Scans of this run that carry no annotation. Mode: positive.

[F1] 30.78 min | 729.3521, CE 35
peak_list = [(721.908, 299), (690.622, 213), (690.202, 207), (690.070, 205), (676.305, 192), (613.632, 208), (604.615, 226), (550.713, 168), (537.810, 203), (486.373, 173), (486.256, 198), (480.449, 1000), (480.396, 221), (480.309, 187), (464.074, 194), (459.917, 158), (431.256, 165), (397.430, 160), (384.334, 175), (381.049, 524), (344.259, 261), (344.243, 193), (302.266, 170), (302.226, 202), (297.736, 182), (277.704, 214), (271.137, 195), (261.832, 166), (259.897, 178), (255.929, 172), (255.204, 251), (243.217, 188), (224.146, 219), (221.962, 170), (218.051, 190), (212.065, 193)]

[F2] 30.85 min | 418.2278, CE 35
peak_list = [(399.297, 46), (359.337, 40), (359.290, 64), (359.171, 47), (334.870, 104), (334.777, 38), (319.753, 43), (297.704, 39), (271.792, 103), (268.324, 38), (268.189, 41), (267.210, 39), (254.238, 54), (241.787, 90), (240.153, 1000), (239.149, 829), (239.104, 47), (216.029, 59), (190.140, 37), (181.962, 54), (150.196, 49), (150.177, 41), (143.957, 37), (143.947, 44), (141.090, 46), (141.087, 54), (130.948, 53), (130.943, 46), (130.937, 33), (130.052, 37), (129.167, 37), (129.130, 38), (122.037, 43), (122.027, 37), (115.989, 39), (115.101, 34)]

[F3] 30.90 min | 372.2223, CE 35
peak_list = [(327.165, 25), (165.112, 1000)]

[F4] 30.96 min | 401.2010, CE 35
peak_list = [(399.657, 336), (399.226, 373), (399.151, 333), (396.173, 241), (396.129, 433), (384.166, 439), (382.939, 372), (382.874, 275), (381.053, 467), (375.172, 278), (375.098, 229), (375.046, 239), (363.198, 431), (334.872, 622), (297.978, 283), (273.034, 294), (267.239, 253), (258.161, 217), (258.090, 223), (239.150, 1000), (239.119, 254), (227.797, 487), (216.122, 222), (201.818, 213), (201.807, 269), (201.779, 208), (195.918, 239), (192.925, 231), (192.890, 390), (180.189, 242), (170.907, 341), (108.877, 221)]

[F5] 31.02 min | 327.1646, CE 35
peak_list = [(323.874, 153), (307.373, 128), (292.764, 91), (270.151, 341), (269.149, 213), (251.000, 1000), (216.041, 70), (192.079, 75), (192.053, 88), (177.113, 164), (176.794, 87), (166.879, 72), (155.960, 72), (128.001, 75), (127.990, 74), (127.976, 87), (119.016, 95), (118.999, 95), (108.879, 157), (92.014, 74)]

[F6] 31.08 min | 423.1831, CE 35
peak_list = [(409.283, 26), (381.056, 34), (304.129, 120), (303.142, 22), (290.805, 28), (271.190, 21), (261.184, 21), (261.131, 1000)]

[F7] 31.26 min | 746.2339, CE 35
peak_list = [(726.957, 78), (690.184, 64), (638.070, 80), (586.677, 58), (585.513, 76), (552.244, 82), (547.122, 79), (546.853, 94), (546.694, 74), (526.352, 62), (490.493, 67), (490.161, 91), (485.928, 98), (485.772, 59), (480.462, 216), (467.055, 58), (419.141, 62), (411.662, 70), (381.053, 140), (370.911, 63), (369.122, 71), (361.056, 77), (320.208, 60), (297.868, 67), (268.301, 64), (263.113, 86), (261.060, 1000), (251.153, 139), (244.005, 59), (239.823, 59), (235.291, 66), (233.123, 91), (233.082, 64), (229.865, 71), (210.856, 86), (210.085, 70)]

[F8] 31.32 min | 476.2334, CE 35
peak_list = [(466.761, 120), (409.276, 289), (399.439, 101), (394.768, 154), (394.662, 133), (390.774, 92), (390.700, 134), (378.187, 118), (353.297, 108), (353.253, 105), (353.085, 138), (352.912, 97), (334.868, 395), (327.166, 647), (327.115, 101), (315.732, 267), (308.091, 1000), (307.979, 105), (307.902, 109), (276.260, 214), (260.967, 94), (242.037, 92), (239.226, 107), (203.976, 150), (192.138, 136), (188.810, 115), (172.186, 120), (165.112, 611), (145.846, 113), (145.823, 112), (143.084, 117), (129.889, 89), (129.868, 101), (120.912, 96), (120.904, 135), (120.903, 122)]

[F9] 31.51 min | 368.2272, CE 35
peak_list = [(334.862, 1000), (327.724, 439), (326.807, 433), (323.799, 397), (315.728, 886), (315.706, 354), (279.144, 773), (190.208, 387), (160.138, 752), (117.046, 337), (117.039, 400), (109.892, 448)]

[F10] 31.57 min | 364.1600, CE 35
peak_list = [(314.332, 922), (311.223, 540), (259.312, 609), (259.276, 553), (243.764, 558), (243.725, 607), (206.068, 612), (173.914, 590), (173.892, 560), (165.072, 561), (164.068, 675), (159.157, 690), (158.816, 567), (157.934, 788), (136.130, 538), (136.122, 533), (136.107, 1000), (136.089, 645), (134.918, 547), (133.887, 546), (112.067, 573), (97.956, 910), (90.068, 526), (90.064, 575)]

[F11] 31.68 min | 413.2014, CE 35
peak_list = [(409.260, 797), (404.760, 369), (392.214, 317), (392.131, 280), (381.035, 1000), (378.255, 346), (378.201, 324), (378.141, 278), (356.425, 305), (356.399, 370), (356.249, 391), (334.850, 879), (324.776, 313), (319.099, 296), (319.060, 333), (297.928, 266), (277.948, 296), (277.880, 327), (250.267, 602), (247.997, 370), (237.247, 426), (237.212, 374), (231.103, 345), (225.184, 374), (225.151, 320), (222.241, 318), (222.195, 328), (222.178, 358), (170.105, 299), (167.906, 473), (167.890, 263), (161.941, 358), (144.862, 407), (144.852, 322), (135.142, 283), (106.103, 317)]

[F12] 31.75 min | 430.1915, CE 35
peak_list = [(339.093, 1000), (321.082, 812), (303.072, 50), (237.134, 30), (163.061, 20)]

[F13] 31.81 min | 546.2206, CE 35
peak_list = [(384.169, 1000), (239.149, 42)]

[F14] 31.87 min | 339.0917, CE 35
peak_list = [(334.855, 1000), (315.759, 282), (315.722, 396), (286.906, 444), (280.923, 342), (269.323, 431), (269.266, 358), (262.265, 468), (249.280, 298), (249.261, 354), (242.832, 403), (194.767, 314), (189.110, 369), (183.979, 280), (174.103, 372), (174.097, 275), (174.069, 281), (158.903, 292), (158.891, 413), (155.199, 289), (155.194, 406), (142.909, 349), (142.898, 350), (119.162, 302), (119.155, 296), (119.148, 349), (114.124, 351), (99.081, 326), (98.063, 316), (98.059, 294), (98.056, 422), (93.999, 291)]

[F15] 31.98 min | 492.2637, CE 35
peak_list = [(480.434, 253), (480.264, 32), (469.032, 43), (444.446, 29), (444.343, 46), (444.314, 34), (441.817, 35), (415.166, 33), (414.901, 34), (409.259, 149), (381.032, 64), (363.259, 41), (363.159, 312), (363.136, 30), (363.049, 224), (361.894, 30), (345.148, 275), (330.054, 31), (327.138, 214), (325.769, 53), (325.689, 34), (313.186, 1000), (295.176, 31), (295.159, 29), (295.106, 48), (285.735, 49), (281.774, 29), (276.251, 47), (246.288, 30), (230.209, 65), (230.125, 31), (194.123, 30), (181.145, 51), (163.030, 33), (163.000, 32), (141.040, 30)]

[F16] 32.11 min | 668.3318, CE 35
peak_list = [(489.255, 43), (480.438, 23), (327.202, 1000), (221.139, 22)]

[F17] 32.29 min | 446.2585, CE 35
peak_list = [(430.143, 178), (430.067, 107), (393.803, 120), (393.736, 119), (392.848, 161), (360.027, 91), (345.118, 106), (345.079, 86), (344.933, 96), (344.800, 91), (334.847, 256), (330.050, 101), (330.029, 95), (322.233, 89), (322.175, 168), (315.825, 96), (315.786, 115), (284.178, 268), (284.076, 395), (272.144, 92), (272.112, 94), (255.228, 127), (255.210, 98), (239.149, 1000), (223.911, 109), (223.200, 112), (223.183, 133), (182.105, 128), (162.051, 120), (162.045, 100), (150.069, 93), (115.867, 90), (115.860, 80), (115.849, 115)]

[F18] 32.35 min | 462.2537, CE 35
peak_list = [(283.175, 1000)]

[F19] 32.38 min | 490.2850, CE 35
peak_list = [(284.178, 87), (283.175, 1000), (177.112, 21)]

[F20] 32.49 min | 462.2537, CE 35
peak_list = [(284.178, 234), (283.175, 1000)]

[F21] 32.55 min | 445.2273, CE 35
peak_list = [(409.261, 518), (408.655, 128), (382.461, 217), (382.410, 151), (382.378, 134), (334.848, 415), (330.288, 111), (316.097, 1000), (315.979, 132), (298.907, 118), (293.946, 268), (277.302, 167), (277.239, 189), (277.204, 151), (263.098, 236), (230.146, 144), (230.117, 196), (225.111, 156), (225.103, 160), (215.877, 152), (215.818, 118), (215.800, 120), (215.782, 143), (206.156, 158), (184.937, 188), (184.921, 121), (156.980, 169), (148.191, 122)]

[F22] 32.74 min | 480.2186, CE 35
peak_list = [(395.193, 1000), (377.182, 293), (333.167, 36), (248.140, 55)]

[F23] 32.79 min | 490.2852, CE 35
peak_list = [(487.093, 58), (469.465, 59), (469.268, 56), (444.190, 50), (434.100, 104), (424.994, 147), (424.921, 74), (424.854, 49), (420.517, 59), (416.691, 50), (345.120, 189), (333.807, 46), (333.773, 51), (284.179, 1000), (284.017, 85), (283.176, 796), (283.095, 41), (281.164, 49), (248.780, 80), (206.130, 64), (206.118, 55), (166.076, 91), (146.878, 54), (131.908, 46), (126.951, 61)]

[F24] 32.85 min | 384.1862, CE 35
peak_list = [(373.871, 669), (373.753, 329), (334.851, 1000), (301.930, 383), (263.255, 432), (256.076, 398), (201.940, 510), (201.844, 395), (201.820, 452), (201.796, 562), (195.126, 399), (159.033, 362), (159.024, 332), (159.014, 312), (146.897, 353), (145.841, 511), (140.078, 311), (123.121, 461), (123.102, 313), (123.097, 381), (114.078, 711)]

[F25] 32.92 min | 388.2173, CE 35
peak_list = [(381.036, 87), (370.948, 40), (370.769, 27), (370.735, 35), (358.782, 37), (334.849, 74), (315.716, 130), (277.143, 27), (277.102, 31), (276.252, 71), (273.092, 30), (220.113, 28), (209.233, 27), (209.138, 1000), (209.092, 25), (196.028, 50), (174.129, 32), (174.118, 44), (144.827, 42), (106.942, 29), (99.132, 28), (99.113, 42), (98.895, 30), (98.892, 25), (98.889, 26), (95.880, 33)]

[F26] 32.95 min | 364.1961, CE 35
peak_list = [(362.105, 249), (354.747, 181), (315.722, 519), (309.385, 171), (287.152, 414), (185.117, 1000), (148.077, 230), (148.059, 218), (93.095, 246), (91.905, 272)]

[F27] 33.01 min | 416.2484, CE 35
peak_list = [(210.141, 69), (209.138, 1000)]

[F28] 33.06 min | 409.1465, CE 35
peak_list = [(406.230, 416), (383.126, 402), (381.040, 1000), (370.413, 674), (356.430, 433), (336.839, 746), (313.312, 540), (269.935, 516), (244.107, 370), (179.992, 630), (151.816, 480), (146.841, 518), (141.001, 449), (140.984, 375), (140.960, 388), (140.953, 435), (139.906, 697), (137.931, 418), (137.923, 357), (137.917, 401), (125.091, 572), (125.079, 468), (124.962, 695), (116.962, 491), (116.955, 367), (116.937, 375), (109.959, 356), (100.942, 453)]

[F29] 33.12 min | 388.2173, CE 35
peak_list = [(351.725, 699), (225.661, 586), (225.582, 636), (222.008, 1000), (201.749, 587), (201.737, 628), (187.330, 562), (171.720, 687), (152.540, 533), (118.525, 709), (115.375, 557), (98.660, 726), (98.655, 915), (98.644, 521)]

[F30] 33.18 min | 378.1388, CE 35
peak_list = [(375.021, 591), (345.155, 557), (345.111, 809), (332.740, 648), (298.949, 663), (282.115, 568), (282.105, 669), (219.113, 711), (156.200, 726), (154.009, 690), (153.994, 1000), (153.956, 570), (124.851, 676), (99.028, 658), (92.993, 956)]

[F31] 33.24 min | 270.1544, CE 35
peak_list = [(266.306, 91), (266.218, 78), (266.162, 86), (253.128, 1000), (253.076, 74), (250.085, 167), (249.129, 70), (214.830, 91), (198.859, 109), (153.018, 328), (152.998, 100), (117.083, 80), (112.998, 103), (108.862, 73), (108.859, 73), (108.856, 71), (108.854, 67), (105.897, 61), (75.987, 86), (75.102, 67), (70.905, 98), (65.990, 73)]

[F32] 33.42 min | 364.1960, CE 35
peak_list = [(340.790, 481), (340.746, 312), (334.852, 1000), (334.787, 283), (315.804, 351), (315.745, 292), (315.716, 717), (275.238, 280), (212.760, 336), (173.220, 283), (164.018, 240), (164.001, 292), (148.996, 246), (139.990, 268), (139.978, 282)]

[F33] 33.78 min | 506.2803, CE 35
peak_list = [(327.201, 1000)]

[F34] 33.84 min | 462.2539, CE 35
peak_list = [(283.175, 1000)]

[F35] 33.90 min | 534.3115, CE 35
peak_list = [(328.205, 95), (327.201, 1000)]

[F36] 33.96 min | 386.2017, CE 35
peak_list = [(381.038, 921), (351.044, 426), (350.855, 368), (349.868, 243), (334.855, 1000), (327.868, 195), (315.720, 563), (286.044, 258), (272.308, 295), (263.247, 232), (263.192, 214), (263.162, 237), (263.138, 209), (236.157, 248), (236.062, 648), (224.136, 601), (224.064, 225), (199.814, 442), (199.788, 237), (199.780, 242), (199.773, 207), (197.794, 268), (124.130, 259), (109.946, 204), (98.925, 378)]

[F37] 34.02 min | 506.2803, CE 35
peak_list = [(328.205, 1000), (327.201, 422)]

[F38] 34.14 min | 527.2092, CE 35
peak_list = [(456.994, 29), (456.938, 44), (456.673, 43), (441.877, 30), (409.254, 68), (409.143, 32), (405.372, 33), (405.189, 44), (392.290, 44), (388.281, 39), (381.037, 81), (365.157, 1000), (365.072, 27), (315.715, 86), (275.243, 26), (197.210, 30), (177.873, 63), (155.957, 45), (140.881, 45)]

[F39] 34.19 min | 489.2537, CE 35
peak_list = [(480.438, 1000), (454.691, 286), (454.548, 257), (425.005, 617), (424.686, 227), (394.962, 515), (381.074, 415), (380.234, 308), (380.161, 286), (355.821, 219), (327.201, 930), (315.743, 231), (315.722, 538), (279.340, 252), (273.108, 214), (269.753, 210), (217.059, 307), (207.223, 208), (207.207, 223), (177.825, 210), (141.984, 313), (141.967, 385)]

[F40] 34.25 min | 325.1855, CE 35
peak_list = [(269.148, 229), (268.144, 1000), (212.082, 24)]

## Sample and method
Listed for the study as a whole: Petroselinum crispum, blank sample
MS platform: LTQ-FT (Thermo Fisher Scientific)
Run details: cultivar: Paramount; organism: Petroselinum crispum; treatment: greenhouse grown; tissue: shoot
Data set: LC-MS analysis of parsley
